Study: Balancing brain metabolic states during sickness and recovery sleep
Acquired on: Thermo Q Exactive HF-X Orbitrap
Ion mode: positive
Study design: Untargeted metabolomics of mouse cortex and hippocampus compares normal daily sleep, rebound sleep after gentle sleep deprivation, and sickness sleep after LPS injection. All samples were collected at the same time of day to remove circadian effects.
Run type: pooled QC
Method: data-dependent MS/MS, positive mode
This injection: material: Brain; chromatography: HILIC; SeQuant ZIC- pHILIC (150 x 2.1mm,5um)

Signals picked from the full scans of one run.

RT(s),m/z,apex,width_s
84,88.7659,9.2e5,10
84,613.1641,8.9e5,4
84,178.8680,8.9e5,6
84,384.0409,8.7e5,5
85,519.1382,7.4e6,7
85,264.0898,5.7e6,8
85,374.0963,5.5e6,7
85,537.1490,4.4e6,8
85,308.0251,3.9e6,9
85,490.4012,3.6e6,7
85,226.0422,3.4e6,9
85,663.4528,3.4e6,8
85,249.0582,2.5e6,9
85,363.1908,2.5e6,9
85,282.0501,2.5e6,9
85,531.2734,2.2e6,7
85,375.0944,2.1e6,11
85,92.7736,2.1e6,9
85,621.3098,1.9e6,9
85,227.0394,1.9e6,9
85,440.4090,1.9e6,9
85,667.1749,1.7e6,7
85,436.3417,1.4e6,16
85,73.0455,1.4e6,9
85,359.0631,1.2e6,9
85,548.3004,1.1e6,6
85,341.0173,1.1e6,9
85,175.5511,7.8e5,6
85,458.4196,7.6e5,6
85,168.0549,7.4e5,4
85,74.2692,7.4e5,12
85,138.5420,7.2e5,8
85,643.2102,5.7e5,6
85,300.0607,5.7e6,10
85,250.0379,5.4e6,9
85,192.0505,2.5e6,11
85,735.3968,2.0e6,12
85,227.0219,1.8e6,11
85,453.3239,1.3e6,14
85,315.0924,1.3e6,12
